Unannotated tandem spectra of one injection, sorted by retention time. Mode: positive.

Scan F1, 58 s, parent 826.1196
130.0599|83
134.8881|45
146.0619|100
188.0700|110
203.0513|61
205.0996|293
312.0160|44
348.4199|41
441.0010|45
468.7868|57
475.9971|50
477.9859|49
539.9973|83
558.0402|50
622.0292|999
623.0323|104
644.0404|46

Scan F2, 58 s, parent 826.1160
146.0614|51
159.0925|56
188.0705|475
205.0997|305
290.9277|54
325.0797|48
330.9066|70
338.0053|51
341.8695|58
373.9464|46
393.9703|54
407.4861|46
458.5090|54
462.9845|48
478.0195|48
511.0146|82
524.3688|43
533.7263|58
552.2780|51
556.0757|65
587.4740|65
622.0307|999
623.0317|179
707.9932|54
710.9743|46

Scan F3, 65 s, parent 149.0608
85.0288|75
97.0089|101
105.0313|403
117.0142|65
119.0271|91
121.0249|62
121.0601|91
122.0160|68
125.0241|68
130.0933|94
132.0077|68
138.0311|127
146.0337|52
149.0609|999

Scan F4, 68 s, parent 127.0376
84.9591|655
99.0483|47
102.9702|181
127.0390|999

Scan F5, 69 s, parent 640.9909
135.0050|493
169.0495|356
187.9665|274
204.9752|561
228.0633|410
248.9769|329
259.0350|506
268.0793|233
270.0550|219
292.9790|329
296.9954|397
338.8816|274
346.9585|260
354.8866|274
385.8351|246
426.3420|301
487.1521|233
512.2366|233
537.2112|397
541.0896|370
596.7067|246
602.0123|657
603.0131|219
640.9914|999

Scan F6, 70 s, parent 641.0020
185.9529|313
246.9008|358
256.9149|239
261.0749|388
270.9779|432
287.9525|581
311.9525|283
327.1846|477
329.1781|239
373.8612|388
376.9168|313
385.7809|447
392.0950|253
414.9666|268
418.9411|373
420.8300|418
422.9774|522
425.0747|432
455.9824|239
457.8436|462
458.9383|298
514.1332|239
517.9061|343
517.9919|432
521.8589|268
537.4100|283
542.0078|298
545.9129|283
558.1902|462
577.9603|283
582.0207|447
602.0267|701
602.9834|268
603.0244|328
606.0472|283
641.0060|999

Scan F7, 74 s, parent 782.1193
115.0485|83
143.0731|66
144.0613|205
144.0810|999
145.0835|73
161.0792|118
161.1059|621
166.0575|59
243.9326|66
275.8851|87
287.9438|59
331.9567|76
365.1179|55
378.9734|62
445.6939|149
457.4697|73
465.4769|83
469.7569|55
490.7796|80
500.9675|132
528.0168|69
539.0458|66
558.0107|83
559.4232|80
563.4803|87
572.4741|62
596.5071|97
614.7738|69
618.5757|87
622.0224|312
677.0638|101
688.6904|80
689.8903|97
705.9756|139
720.0529|73
738.9615|59

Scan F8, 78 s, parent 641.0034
146.0622|562
181.0194|343
237.0803|359
312.9361|297
316.9031|437
329.1541|406
331.9567|250
337.1038|390
340.2157|328
351.9510|281
375.7987|406
383.1926|312
392.4717|484
395.4882|468
407.9225|328
418.4358|484
427.4428|281
455.9976|265
473.1412|250
483.2229|437
550.9214|281
562.0101|297
582.0337|297
597.9493|421
602.0161|999
639.1761|281

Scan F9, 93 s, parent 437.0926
115.9596|79
165.0526|71
190.0193|53
192.0363|71
214.0433|81
225.0779|61
230.0406|999
231.0445|61
232.0515|51
282.0284|58
289.0017|92
305.3263|58
323.9673|64
327.0455|89
334.1070|132
334.3061|53
337.9775|66
339.2262|125
340.2278|46
360.9052|64
368.9590|43
372.0155|109
383.4719|66
391.1489|64
392.2771|51
393.9943|81
417.1176|79
421.3506|51
434.1129|92
435.2536|147

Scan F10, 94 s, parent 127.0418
82.0364|50
84.9595|591
102.9684|42
108.0453|57
111.9953|50
120.9757|61
127.0384|999

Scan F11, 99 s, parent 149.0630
84.9607|64
105.0302|137
110.0083|59
134.0412|102
136.9409|64
149.0599|999

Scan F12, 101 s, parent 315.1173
105.0349|165
121.1010|150
126.0572|88
149.0613|999
150.0650|112
172.9911|57
185.9357|57
192.0242|43
225.0512|52
231.0515|52
237.0872|41
242.8918|67
245.0681|43
255.1217|60
268.0609|79
268.9274|57
270.9799|52
287.1515|43
293.9963|60
295.1906|45

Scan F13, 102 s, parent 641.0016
182.9719|223
192.2423|364
204.9793|329
292.0440|306
337.1183|282
352.9377|294
361.9603|235
363.9903|317
371.1950|306
405.8640|188
429.1783|247
440.5227|411
479.9830|200
486.8523|235
488.3566|212
505.0020|341
512.2278|247
514.3953|235
520.2711|212
537.8683|188
562.0081|212
564.5595|188
581.9930|188
582.2712|200
583.0083|212
602.0179|353
611.0370|223
621.0015|212
622.0056|200
622.0400|259
640.9998|999

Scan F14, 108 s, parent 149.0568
97.0073|44
99.0201|93
105.0310|147
106.0312|49
107.0847|83
110.0022|54
122.0181|139
125.0438|70
130.0823|75
147.0331|59
149.0592|999

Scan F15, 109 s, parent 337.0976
120.0846|666
130.0556|845
140.9986|691
150.0913|512
158.0807|487
171.0907|589
172.0920|717
208.9282|999
213.0376|538
219.1492|487
226.9317|487
227.9994|845
232.9277|538
235.1269|461
249.0413|487
256.9930|538
260.1362|538
263.9116|666
275.9057|589
288.9833|461
290.1835|435
310.8983|794
312.0460|640
312.9108|410
315.9637|487
319.1923|564
320.1517|512
326.6975|743
331.2113|820
335.1779|820

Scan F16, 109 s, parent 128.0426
84.0411|447
84.9599|298
99.0454|313
100.0741|388
103.9519|283
109.0203|328
119.9479|402
126.0285|418
128.0428|999

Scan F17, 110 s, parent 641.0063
97.0398|414
182.9628|280
183.9475|390
218.9246|292
236.0123|329
237.1096|341
246.9316|219
273.9455|244
347.0453|231
378.9486|231
383.8730|256
400.0963|244
401.2040|378
408.2357|292
411.7524|219
415.9074|207
441.0311|244
455.9870|219
468.5591|256
472.8966|219
487.5296|231
506.3951|329
541.0168|256
544.8369|366
547.2486|231
557.0078|329
580.0020|207
582.0060|195
587.7401|195
592.3585|231
602.0314|999
608.1479|292

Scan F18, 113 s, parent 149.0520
105.0328|999
107.0124|163
108.9875|163
115.9763|178
133.0671|266
146.0252|155
146.9972|207

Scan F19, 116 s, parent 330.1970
86.0987|85
100.1109|78
105.0236|95
108.0429|136
123.0570|75
126.0582|75
136.9318|61
149.0583|999
151.0884|65
154.9980|68
156.0761|413
167.0357|116
167.1167|170
169.0547|65
169.1377|116
177.1012|61
183.1554|184
187.1396|72
195.1112|82
196.1192|82
207.0321|65
207.1244|75
211.1526|262
216.1385|99
219.0907|65
225.1319|99
229.9125|92
242.7937|68
256.1491|82
256.9070|68
258.0482|85
264.9387|65
273.0287|68
274.1607|314
308.8880|112
330.2018|208

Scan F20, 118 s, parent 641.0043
133.0463|234
145.0484|259
194.9842|234
237.0656|345
247.8420|197
269.9437|234
310.9997|259
312.1931|259
334.9613|197
336.0270|197
341.1654|370
353.9443|197
355.0866|210
358.0299|370
366.9584|296
382.0421|247
411.9090|284
422.8899|296
439.9732|222
485.1907|271
489.5983|395
502.1357|296
504.8536|542
518.0172|222
522.0032|210
536.1834|234
559.3625|308
571.0978|382
593.8875|234
596.0629|370
601.9774|284
602.0258|913
622.0257|542
623.2238|222
638.6227|234
641.0008|999

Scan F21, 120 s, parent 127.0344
84.9586|400
99.0458|69
100.0746|91
102.0201|44
127.0378|999

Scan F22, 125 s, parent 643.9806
168.0042|500
177.0498|814
237.0193|657
252.0650|841
268.9773|552
290.0090|552
298.9427|657
300.8476|552
326.7442|893
329.9730|946
337.1975|447
368.9142|631
371.2107|552
385.1932|500
407.2690|447
411.9048|631
412.4487|683
439.9781|552
457.9746|526
462.0546|762
472.7283|605
485.7656|500
508.1969|500
515.8605|500
523.7663|578
537.2905|552
560.4106|500
587.2917|526
601.9817|473
602.0314|657
602.8538|473
604.0337|631
609.7836|631
640.9532|500
641.0280|999
641.5007|500

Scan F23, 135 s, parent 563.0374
133.0755|43
154.9556|49
156.0128|80
190.1117|52
199.1351|43
217.1048|47
236.1102|52
248.1801|43
251.0946|52
272.0015|43
291.1484|103
292.1229|67
292.1493|83
292.9579|49
293.0140|999
294.0164|166
295.0102|231
296.0637|43
300.1139|42
311.0226|130
312.0193|45
321.9902|43
330.9206|42
337.1044|42
370.1029|45
408.9763|42
425.1082|51
446.9980|49
451.7536|42
460.2203|47
483.1287|56
496.9164|54
498.9266|58
552.7035|45
561.2566|76
561.3157|74

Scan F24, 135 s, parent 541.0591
92.0506|45
108.0445|47
127.0508|47
156.0126|336
168.0586|47
169.0770|45
204.1156|43
207.0712|59
226.0448|61
231.9944|41
236.9590|41
255.1076|88
270.9933|72
271.0320|999
271.0932|49
272.0323|211
273.0286|172
273.0583|41
274.0306|74
279.1455|82
292.9375|59
319.9392|53
353.3888|49
363.0100|111
364.0135|49
371.9487|90
436.2238|70
436.9652|65
460.9941|53
478.5293|47
484.5224|49
511.9841|49
519.9670|51
526.2126|51
527.2742|41
538.2308|88

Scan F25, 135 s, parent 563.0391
109.0265|84
138.0531|58
140.0695|71
143.0807|68
157.0165|92
170.0620|52
204.0858|115
249.1161|84
251.1221|55
271.0186|52
277.0909|73
291.1246|113
292.1483|60
293.0142|999
293.0721|76
294.0197|58
311.0259|52
312.0233|52
333.1821|55
345.3788|58
346.1253|55
357.0176|52
363.0178|107
381.4286|66
390.8219|60
392.1909|89
392.3477|76
398.9856|58
425.5106|58
428.1948|89
469.1086|55
477.2886|76
481.2277|60
491.6684|107
531.1840|55
561.2461|55

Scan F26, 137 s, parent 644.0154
144.0717|53
148.0930|55
150.9440|42
191.1187|62
204.0891|104
233.0731|49
237.0157|68
239.9320|44
256.9881|37
291.0636|37
306.0351|53
328.0289|53
331.8479|51
338.1112|40
395.0213|60
417.1237|77
429.2242|40
457.1526|75
476.8736|95
491.4142|53
510.1342|64
511.6585|55
520.5541|49
538.0279|53
544.2637|75
555.5818|53
558.0808|44
558.5919|57
602.0270|108
622.9796|82
632.6854|46
637.9659|71
641.0309|97
641.2062|40
641.5110|42
644.0097|999

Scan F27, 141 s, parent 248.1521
84.0789|103
98.0945|55
100.0740|42
112.1107|86
113.0697|72
113.1146|60
119.0484|130
120.0586|42
129.1384|75
131.0524|92
145.0316|42
147.0451|241
149.9494|50
155.1204|279
156.1117|49
169.1337|49
171.1503|63
181.0714|50
182.0703|69
183.1364|44
207.0837|95
211.0803|81
213.1855|49
214.1910|66
224.0930|44
225.0910|999
226.0951|157
227.0826|61
227.1482|133
229.2016|645
230.2040|197
238.1277|47
240.1432|185
248.1533|778

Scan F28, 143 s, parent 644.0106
117.0547|46
154.9889|59
204.0889|75
215.1402|54
247.0691|57
288.9424|50
298.0195|57
332.1064|54
333.1234|73
337.0157|44
345.1253|46
356.8860|59
363.1246|67
392.6559|69
414.0942|69
421.0680|57
446.8698|50
461.1767|59
495.2933|75
506.1660|44
510.8799|48
516.0407|57
518.1859|63
519.1500|69
544.8505|75
575.1187|48
587.4966|71
597.3401|61
602.0264|50
604.6703|48
623.0336|52
629.1526|48
635.1765|46
641.0123|168
641.4916|80
644.0110|999

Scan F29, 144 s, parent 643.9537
126.0566|719
144.0766|753
203.1061|315
215.1451|491
243.0585|648
258.9148|438
284.0916|351
291.0293|351
305.1531|333
314.9675|403
316.1342|315
323.1659|315
337.1103|368
350.0839|420
372.1873|368
385.4454|491
417.1221|368
426.7406|420
428.1010|526
432.3340|420
455.9876|508
487.0858|386
490.9194|351
495.2824|473
496.3015|999
527.7241|596
554.0103|351
554.0360|526
558.0654|403
571.0025|351
603.9971|648
609.2309|438
627.2409|631
640.9924|911
641.4929|368
643.9576|789

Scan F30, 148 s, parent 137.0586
93.0691|87
118.9422|80
120.0453|84
122.0414|114
137.0593|999

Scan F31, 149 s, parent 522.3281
115.0371|73
126.0555|140
130.0630|67
132.9348|64
138.1315|70
140.0331|76
146.9835|88
171.0003|76
183.1528|210
186.9933|76
193.8994|64
211.1485|307
215.1403|246
217.0765|64
231.9942|64
257.0302|76
263.0843|64
267.0921|64
281.9486|82
290.9826|103
310.1057|64
312.1728|155
312.1892|228
345.9905|70
362.1740|67
393.9687|82
395.1649|70
409.2363|200
428.6706|103
446.2209|67
452.0798|70
483.9849|67
500.0978|103
508.2664|82
520.3125|134
522.3243|999

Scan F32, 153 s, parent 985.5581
156.0159|133
204.0712|66
204.1061|116
265.0919|212
313.0719|96
322.9603|103
407.0182|90
462.9651|70
464.2566|100
470.5283|80
493.2314|73
493.2793|999
494.2797|149
512.9462|80
534.4866|83
553.9514|73
573.5335|90
583.2161|139
584.2687|113
589.9239|90
622.0305|126
673.9446|129
714.6307|76
765.4478|70
766.6893|70
773.0442|80
778.9048|73
796.5054|93
811.8062|100
834.9832|73
841.2531|70
854.5002|90
879.3069|70
883.8633|76
885.6170|70
906.1555|90

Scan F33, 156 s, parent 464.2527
75.0441|54
108.0398|45
133.0819|33
137.0553|40
139.0986|38
139.9984|35
165.0486|38
166.0776|29
169.1307|36
183.1087|31
225.1095|43
234.0355|31
248.9879|33
250.0221|36
261.0741|50
265.9582|31
272.0546|38
278.1550|35
285.1278|41
304.1060|41
304.9843|33
317.2097|36
329.6521|31
335.8972|38
341.9543|31
381.1617|50
404.1356|50
420.1647|28
427.9824|28
438.4677|38
440.0228|33
447.1516|40
447.7390|55
462.0026|33
462.2420|185
464.2547|999

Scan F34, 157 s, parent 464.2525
147.0412|29
161.1614|67
169.1368|39
185.0802|41
191.1079|37
197.0261|39
207.0352|49
234.0045|31
235.1025|34
246.0127|47
251.0628|34
282.9414|54
303.0672|32
317.8430|34
324.9938|31
328.9309|36
332.8689|31
344.8357|37
346.9890|32
366.9140|39
368.1530|31
369.0201|37
378.9983|34
382.8818|49
402.4782|39
406.1479|31
409.7809|42
410.1201|36
411.2283|36
412.0146|50
413.0221|60
419.9984|36
422.1274|42
461.1115|39
462.2452|71
464.2485|999

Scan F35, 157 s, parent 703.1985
116.0531|82
138.0591|63
144.0434|77
162.0556|999
165.0883|63
190.0489|400
191.0545|66
198.0732|68
204.0677|110
208.0572|131
215.0970|66
216.0645|79
249.8553|63
254.0612|93
316.0800|214
330.9210|71
334.1005|123
352.1022|153
376.9815|68
387.0027|77
389.0209|82
395.0657|74
478.9969|82
489.5310|79
506.1349|74
520.2936|68
529.5824|77
531.6281|71
535.8363|85
541.1454|74
582.7588|107
644.0088|810
667.1678|164
671.6288|85
685.6941|82
703.1968|227

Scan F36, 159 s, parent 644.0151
105.0402|24
158.0488|24
167.0088|35
186.0623|35
189.0872|26
277.1964|36
291.1442|28
323.0607|55
329.9544|29
338.1171|25
371.3750|26
406.2016|26
409.1072|24
412.9674|26
414.0745|25
429.1960|29
437.0807|26
439.1006|29
459.2205|25
478.7433|32
491.8051|28
505.0516|30
506.9367|25
562.1786|41
570.1308|32
575.5249|35
581.9922|43
597.6389|28
602.0242|53
633.2679|40
635.9927|31
640.6566|30
641.0015|122
641.4824|35
642.2698|35
644.0121|999

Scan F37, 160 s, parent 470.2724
110.0697|185
137.0604|692
138.0592|264
147.0469|350
163.0739|243
167.0693|293
168.0385|207
171.1472|178
177.0572|521
202.0090|164
203.0378|193
206.1179|778
213.0895|164
223.1429|578
236.0998|164
236.1284|999
237.1023|171
275.7779|164
277.1850|207
304.1483|392
306.2137|185
307.2072|528
310.1839|185
310.9739|193
314.6865|221
324.0191|193
324.2261|164
348.7181|171
363.8909|178
367.1440|193
409.8770|171
420.4149|243
435.1422|264
444.0043|228
468.7029|200
470.2666|878

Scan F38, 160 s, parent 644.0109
154.9222|57
164.0135|55
185.0662|63
197.1058|47
219.1034|61
253.9315|45
277.1948|45
310.1536|49
311.1425|78
312.9370|49
334.0550|51
393.0905|69
397.9975|59
403.2490|47
410.4861|61
432.0749|55
457.0932|57
480.0727|47
499.1098|96
508.0182|55
540.0074|65
541.6229|72
542.0098|61
554.5233|65
576.0653|47
579.9435|61
602.0146|116
606.0385|47
609.1558|53
614.2785|45
618.9684|51
621.9202|49
634.3672|59
641.0049|157
642.1772|53
644.0106|999

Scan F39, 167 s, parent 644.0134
159.0751|59
213.1570|40
230.1284|52
290.0045|42
301.1495|40
310.1706|52
317.8902|56
325.1428|42
333.9475|59
335.0450|63
336.1237|42
357.1009|44
366.8869|46
367.0664|61
372.9949|69
413.9713|48
422.3167|52
437.9638|46
438.9307|56
467.6653|50
495.1768|67
516.5135|54
527.6293|54
538.0056|69
538.0573|52
566.5051|79
577.0030|65
578.9294|42
602.0137|73
603.0427|58
622.0406|79
630.9958|44
638.2967|50
641.5077|75
642.3089|42
644.0129|999

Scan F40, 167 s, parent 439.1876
119.0549|75
147.0448|439
148.0458|95
149.0596|71
155.1165|51
179.0070|42
195.0678|53
201.0558|337
202.0624|74
204.1024|260
205.1094|114
206.1183|97
226.9725|39
236.0914|53
256.0583|257
264.0768|43
267.8616|43
275.1709|43
276.2056|40
277.1924|73
292.2050|75
293.2094|75
294.2158|204
298.1078|69
302.1001|39
309.1084|80
323.0930|130
324.0937|86
351.0278|40
352.1093|58
369.2013|60
422.1654|149
423.1695|49
423.2222|162
432.6811|43
439.1896|999

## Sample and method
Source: Homo sapiens
Instrument: impact
Material: feces
Extract: ethanol-water (9:1)
Clinical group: healthy
Method: C18 reverse phase, ESI positive, Maxis Impact HD
Time: day 12
Study: Malawi Legume Study
Tags: Stool, metabolomics
